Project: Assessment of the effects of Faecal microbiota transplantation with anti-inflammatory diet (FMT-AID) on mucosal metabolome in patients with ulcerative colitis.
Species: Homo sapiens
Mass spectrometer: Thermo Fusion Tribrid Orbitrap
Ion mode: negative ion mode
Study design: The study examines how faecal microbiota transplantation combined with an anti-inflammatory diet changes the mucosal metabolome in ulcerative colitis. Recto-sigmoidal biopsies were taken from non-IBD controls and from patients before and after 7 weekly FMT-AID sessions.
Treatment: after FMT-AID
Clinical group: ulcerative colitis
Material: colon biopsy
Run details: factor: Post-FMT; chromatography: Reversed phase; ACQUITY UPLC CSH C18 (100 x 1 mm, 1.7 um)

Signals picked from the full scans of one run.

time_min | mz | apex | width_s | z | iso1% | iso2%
12.69 | 305.9177 | 6.0e3 | 16 | - | - | -
12.72 | 132.8677 | 7.1e4 | 73 | - | - | -
12.72 | 205.8397 | 4.3e4 | 46 | - | - | -
12.72 | 134.8647 | 4.2e4 | 59 | - | - | -
12.72 | 119.9074 | 3.1e4 | 73 | - | - | -
12.72 | 92.9278 | 2.8e4 | 57 | - | - | -
12.72 | 136.8629 | 2.2e4 | 16 | - | - | -
12.72 | 213.9152 | 1.8e4 | 50 | - | - | -
12.72 | 176.8841 | 1.0e4 | 53 | - | - | -
12.72 | 121.9045 | 1.0e4 | 71 | - | - | -
12.72 | 269.8452 | 9.8e3 | 53 | - | - | -
12.75 | 257.8193 | 6.1e4 | 50 | - | - | -
12.75 | 193.9519 | 2.3e4 | 52 | - | - | -
12.75 | 127.8701 | 1.2e4 | 50 | - | - | -
12.75 | 112.9883 | 1.1e4 | 9 | - | - | -
12.75 | 155.8655 | 8.8e3 | 39 | - | - | -
12.75 | 219.8627 | 8.5e3 | 41 | - | - | -
12.75 | 137.8989 | 8.1e3 | 59 | - | - | -
12.78 | 265.8510 | 7.8e4 | 57 | - | - | -
12.78 | 215.8685 | 6.4e4 | 54 | - | - | -
12.78 | 267.8481 | 5.5e4 | 57 | - | - | -
12.78 | 163.8973 | 4.6e4 | 75 | - | - | -
12.78 | 207.8368 | 4.4e4 | 52 | - | - | -
12.78 | 279.8568 | 1.5e4 | 68 | - | - | -
12.78 | 314.0235 | 1.1e4 | 66 | - | - | -
12.78 | 458.0778 | 1.0e4 | 41 | - | - | -
12.78 | 221.0103 | 9.1e3 | 43 | - | - | -
12.78 | 182.8966 | 7.9e3 | 18 | - | - | -
12.78 | 73.0293 | 7.7e3 | 36 | - | - | -
12.78 | 195.9132 | 6.6e3 | 37 | - | - | -
12.78 | 261.9395 | 6.3e3 | 20 | - | - | -
12.81 | 255.8222 | 6.4e4 | 46 | - | - | -
12.81 | 217.8656 | 4.4e4 | 53 | - | - | -
12.81 | 221.8425 | 4.2e4 | 57 | - | - | -
12.81 | 667.0927 | 3.1e4 | 57 | 1 | 25 | -
12.81 | 608.0798 | 7.0e3 | 27 | - | - | -
12.81 | 263.8558 | 6.6e3 | 18 | - | - | -
12.84 | 160.8419 | 3.2e4 | 61 | - | - | -
12.84 | 134.8659 | 3.0e4 | 59 | - | - | -
12.84 | 146.9829 | 1.1e4 | 75 | - | - | -
12.84 | 116.9314 | 1.0e4 | 18 | - | - | -
12.84 | 127.0035 | 6.1e3 | 12 | - | - | -
12.84 | 205.0871 | 5.5e3 | 11 | - | - | -
12.87 | 153.8685 | 1.5e4 | 54 | - | - | -
12.87 | 174.8290 | 9.2e3 | 27 | - | - | -
12.87 | 136.9097 | 7.5e3 | 27 | - | - | -
12.87 | 297.8619 | 7.3e3 | 21 | - | - | -
12.87 | 195.8109 | 5.9e3 | 21 | - | - | -
12.90 | 125.8730 | 2.0e4 | 53 | - | - | -
12.90 | 228.9967 | 1.4e4 | 62 | - | - | -
12.90 | 652.0816 | 9.5e3 | 54 | - | - | -
12.90 | 376.0864 | 7.0e3 | 23 | - | - | -
12.90 | 136.9322 | 6.0e3 | 7 | - | - | -
12.93 | 90.9937 | 4.2e4 | 32 | - | - | -
12.93 | 628.0704 | 2.0e4 | 70 | - | - | -
12.93 | 325.5372 | 1.9e4 | 48 | - | - | -
12.93 | 439.8886 | 7.3e3 | 11 | - | - | -
12.93 | 166.0590 | 7.2e3 | 18 | - | - | -
12.96 | 154.9749 | 1.7e4 | 30 | - | - | -
12.96 | 477.5659 | 1.2e4 | 64 | - | - | -
12.96 | 174.9298 | 7.0e3 | 11 | - | - | -
12.96 | 179.0713 | 6.2e3 | 21 | - | - | -
12.96 | 161.9355 | 6.1e3 | 9 | - | - | -
12.99 | 165.8943 | 1.8e4 | 70 | - | - | -
12.99 | 172.8679 | 1.0e4 | 71 | - | - | -
12.99 | 393.8498 | 9.3e3 | 43 | - | - | -
12.99 | 182.0458 | 7.4e3 | 21 | - | - | -
12.99 | 113.0606 | 6.8e3 | 30 | - | - | -
13.02 | 91.0055 | 4.3e4 | 11 | - | - | -
13.02 | 505.8363 | 6.4e3 | 20 | - | - | -
13.04 | 146.9232 | 2.8e4 | 14 | - | - | -
13.04 | 89.0147 | 9.7e3 | 27 | - | - | -
13.04 | 281.8544 | 9.4e3 | 59 | - | - | -
13.04 | 174.9816 | 6.2e3 | 20 | - | - | -
13.10 | 485.5635 | 6.8e3 | 21 | - | - | -
13.10 | 195.0510 | 6.0e3 | 46 | - | - | -
13.10 | 324.8822 | 5.9e3 | 14 | - | - | -
13.16 | 170.9442 | 1.0e4 | 36 | - | - | -
13.16 | 167.0349 | 5.9e3 | 20 | - | - | -
13.19 | 127.0035 | 6.8e3 | 11 | - | - | -
13.22 | 489.5715 | 1.3e4 | 54 | - | - | -
13.25 | 497.5691 | 9.7e3 | 45 | - | - | -
13.25 | 149.0454 | 5.9e3 | 23 | - | - | -
13.28 | 307.8962 | 5.7e3 | 20 | - | - | -
13.31 | 91.0132 | 3.6e4 | 29 | - | - | -
13.31 | 322.9045 | 6.2e3 | 18 | - | - | -
13.35 | 173.5385 | 4.2e4 | 9 | - | - | -
13.35 | 89.0251 | 1.7e4 | 25 | - | - | -
13.35 | 396.8914 | 7.2e3 | 36 | - | - | -
13.35 | 96.9608 | 5.7e3 | 16 | - | - | -
13.38 | 174.9300 | 6.8e3 | 11 | - | - | -
13.41 | 174.9605 | 9.2e3 | 43 | - | - | -
13.41 | 259.9096 | 6.4e3 | 32 | - | - | -
13.43 | 90.9947 | 2.8e4 | 7 | - | - | -
13.43 | 330.8994 | 7.1e3 | 45 | - | - | -
13.43 | 222.9499 | 7.0e3 | 23 | - | - | -
13.43 | 333.8957 | 6.1e3 | 25 | - | - | -
13.43 | 283.9029 | 5.6e3 | 12 | - | - | -
13.46 | 91.0132 | 4.2e4 | 25 | - | - | -
13.46 | 154.9961 | 6.6e3 | 27 | - | - | -
13.49 | 139.0148 | 7.3e3 | 9 | - | - | -
13.52 | 343.9063 | 8.2e3 | 54 | - | - | -
13.52 | 174.9601 | 7.6e3 | 16 | - | - | -
13.52 | 535.0375 | 6.7e3 | 30 | - | - | -
13.58 | 109.0293 | 5.7e3 | 16 | - | - | -
13.58 | 554.8335 | 5.3e3 | 12 | - | - | -
13.61 | 91.0130 | 4.1e4 | 20 | - | - | -
13.73 | 100.9257 | 5.7e3 | 20 | - | - | -
13.73 | 178.0509 | 5.2e3 | 18 | - | - | -
13.76 | 286.9123 | 6.5e3 | 14 | - | - | -
13.79 | 223.0460 | 6.3e3 | 14 | - | - | -
13.79 | 139.0148 | 6.3e3 | 11 | - | - | -
13.82 | 90.9936 | 3.5e4 | 7 | - | - | -
